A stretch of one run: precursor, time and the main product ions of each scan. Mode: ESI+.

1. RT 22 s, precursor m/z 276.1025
top (50-100%): 200.085
high (20-50%): 276.102
mid (5-20%): 141.012 / 244.075
low (0-5%): 125.017 / 138.055 / 173.021 / 185.062 / 202.101 / 232.091

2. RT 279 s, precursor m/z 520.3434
top (50-100%): 184.073
mid (5-20%): 86.096 / 125.000
low (0-5%): 236.149

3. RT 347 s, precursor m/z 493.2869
top (50-100%): 97.028 / 493.286
high (20-50%): 195.000
mid (5-20%): 237.011
low (0-5%): 90.976 / 104.968 / 122.979 / 136.076 / 138.973 / 150.851 / 164.988 / 219.000

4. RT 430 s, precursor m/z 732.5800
top (50-100%): 645.507 / 732.576
mid (5-20%): 113.060 / 184.073 / 658.537
low (0-5%): 93.028 / 323.748

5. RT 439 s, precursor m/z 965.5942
top (50-100%): 965.595
mid (5-20%): 270.110 / 297.120 / 369.178 / 377.241 / 597.292 / 696.362
low (0-5%): 298.118 / 331.238 / 350.168 / 374.676 / 416.289 / 434.302 / 450.219 / 492.308 / 496.285 / 634.023 / 817.522 / 838.500 / 893.540 / 933.573

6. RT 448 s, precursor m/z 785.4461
top (50-100%): 785.445
mid (5-20%): 311.137 / 383.158 / 496.240 / 643.311
low (0-5%): 184.073 / 306.202 / 311.257 / 314.217 / 570.503

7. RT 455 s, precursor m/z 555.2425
top (50-100%): 555.237
high (20-50%): 356.070 / 537.225
mid (5-20%): 91.057 / 223.064 / 224.065 / 225.043 / 226.044 / 285.009 / 286.009 / 300.061 / 355.070 / 372.103
low (0-5%): 91.864 / 158.117 / 223.800 / 227.021 / 240.042 / 299.062 / 509.235 / 511.246 / 522.208

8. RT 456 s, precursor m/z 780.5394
top (50-100%): 184.073
mid (5-20%): 86.097 / 125.000 / 252.145
low (0-5%): 118.086 / 498.378 / 516.391

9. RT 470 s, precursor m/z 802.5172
top (50-100%): 802.525
high (20-50%): 640.472 / 681.543
mid (5-20%): 105.070 / 140.068 / 144.101 / 146.982 / 176.155 / 184.073 / 193.108 / 236.885 / 417.294 / 529.083 / 563.094 / 619.470 / 653.515

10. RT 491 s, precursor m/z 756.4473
top (50-100%): 756.447
mid (5-20%): 444.254 / 594.357 / 626.387
low (0-5%): 153.053 / 205.120 / 246.093 / 314.751 / 371.256 / 392.187 / 430.238 / 461.407 / 524.172 / 535.455 / 596.376 / 608.376 / 620.436

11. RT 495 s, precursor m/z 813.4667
top (50-100%): 813.476
high (20-50%): 314.278
mid (5-20%): 81.070 / 89.111 / 311.136 / 313.274 / 552.502 / 755.442

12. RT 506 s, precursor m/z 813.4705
top (50-100%): 813.477
mid (5-20%): 184.073 / 311.137 / 313.274 / 314.278 / 383.158 / 496.240 / 552.508 / 643.310 / 666.400
low (0-5%): 481.301 / 525.513 / 553.325 / 622.170 / 779.022

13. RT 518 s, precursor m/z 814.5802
top (50-100%): 727.512
high (20-50%): 709.502 / 814.581
mid (5-20%): 113.060 / 184.074 / 343.226 / 347.219 / 389.268 / 711.520 / 755.505
low (0-5%): 85.029 / 96.039 / 241.009 / 313.274 / 497.447

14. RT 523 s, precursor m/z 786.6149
top (50-100%): 184.073
high (20-50%): 699.554 / 786.625
mid (5-20%): 86.097 / 712.585
low (0-5%): 83.072 / 95.086 / 113.060 / 125.000 / 148.006 / 160.018 / 236.150 / 417.298 / 636.147 / 735.330 / 771.988

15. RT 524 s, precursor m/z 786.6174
top (50-100%): 184.073
high (20-50%): 699.554
mid (5-20%): 86.097 / 125.000 / 236.149 / 712.580
low (0-5%): 144.102 / 273.099 / 311.260 / 414.693 / 474.380 / 593.275

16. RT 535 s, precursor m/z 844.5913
top (50-100%): 347.220 / 723.516
high (20-50%): 727.514 / 757.523
mid (5-20%): 184.073 / 387.253 / 459.272 / 618.515 / 699.522 / 782.590 / 844.589
low (0-5%): 131.142 / 140.068 / 441.262 / 657.090 / 741.533

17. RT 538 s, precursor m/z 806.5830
top (50-100%): 184.073
mid (5-20%): 86.097 / 125.000 / 788.605
low (0-5%): 100.112

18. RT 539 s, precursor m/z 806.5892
top (50-100%): 184.073
mid (5-20%): 86.097 / 125.000 / 788.604
low (0-5%): 100.112 / 500.397

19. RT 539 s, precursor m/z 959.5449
top (50-100%): 607.203 / 639.231
high (20-50%): 444.214 / 589.193 / 681.244
mid (5-20%): 132.939 / 272.195 / 402.201 / 507.235 / 545.204 / 555.835 / 563.216 / 565.191 / 576.204 / 579.209 / 621.220 / 633.707 / 689.544 / 775.728

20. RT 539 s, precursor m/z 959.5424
top (50-100%): 607.205 / 639.230
high (20-50%): 589.194
mid (5-20%): 444.216 / 507.225 / 535.220 / 563.215 / 579.210 / 621.217 / 649.233 / 681.240
low (0-5%): 79.885 / 87.883 / 102.888 / 247.239 / 357.918 / 426.206 / 433.270 / 565.192 / 657.344

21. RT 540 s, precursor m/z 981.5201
top (50-100%): 567.186 / 671.196
high (20-50%): 703.223
mid (5-20%): 545.207 / 567.096 / 585.195 / 589.192 / 611.178 / 621.218 / 629.185 / 643.201
low (0-5%): 132.926 / 205.239 / 282.045 / 312.728 / 567.263

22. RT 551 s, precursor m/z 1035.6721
top (50-100%): 1035.672
mid (5-20%): 97.976 / 125.839 / 284.126 / 297.120 / 350.169 / 376.679 / 383.195 / 433.307 / 470.026 / 472.350 / 675.652 / 682.583 / 802.774 / 884.058

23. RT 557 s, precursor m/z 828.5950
top (50-100%): 741.527
mid (5-20%): 184.073 / 347.220 / 417.297 / 459.270 / 587.427 / 725.527 / 769.510 / 828.594
low (0-5%): 121.945 / 248.757 / 609.112

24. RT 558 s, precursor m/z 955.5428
top (50-100%): 513.178 / 555.187 / 572.191 / 627.209
high (20-50%): 523.159 / 645.220
mid (5-20%): 381.141 / 677.246 / 783.390

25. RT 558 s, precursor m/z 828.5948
top (50-100%): 741.529
high (20-50%): 828.597
mid (5-20%): 184.073 / 329.209 / 347.220 / 725.532 / 769.522
low (0-5%): 113.060 / 198.874 / 208.900 / 271.044 / 443.278 / 564.297 / 643.347 / 723.513

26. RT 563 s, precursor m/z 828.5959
top (50-100%): 741.527
high (20-50%): 184.073 / 828.595
mid (5-20%): 329.209 / 347.219 / 459.271 / 723.517 / 725.538 / 769.522
low (0-5%): 85.029 / 86.096 / 146.982 / 212.038 / 350.694 / 696.573 / 696.957

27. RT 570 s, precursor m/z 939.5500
top (50-100%): 556.196 / 629.225
mid (5-20%): 497.182 / 569.204
low (0-5%): 179.911 / 207.016 / 312.157 / 403.183 / 524.171 / 587.213 / 939.546

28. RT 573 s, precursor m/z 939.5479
top (50-100%): 556.195 / 629.225
high (20-50%): 497.182
mid (5-20%): 569.204
low (0-5%): 524.169

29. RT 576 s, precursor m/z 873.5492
top (50-100%): 535.234 / 595.252
high (20-50%): 873.552
mid (5-20%): 507.241 / 519.221 / 563.215 / 594.254
low (0-5%): 345.761 / 426.969 / 490.188

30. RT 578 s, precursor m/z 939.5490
top (50-100%): 556.195 / 629.225
mid (5-20%): 497.182 / 569.203
low (0-5%): 515.204 / 524.170 / 597.203 / 661.247

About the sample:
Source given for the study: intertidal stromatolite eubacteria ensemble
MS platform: Q Exactive
Preparation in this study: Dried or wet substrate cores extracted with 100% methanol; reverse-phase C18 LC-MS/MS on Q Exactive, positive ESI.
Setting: Middle of pool
Method: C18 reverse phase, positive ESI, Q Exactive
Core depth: top
Time: day 1
Extract: methanol (100%)
Material: stromatolite substrate core
Data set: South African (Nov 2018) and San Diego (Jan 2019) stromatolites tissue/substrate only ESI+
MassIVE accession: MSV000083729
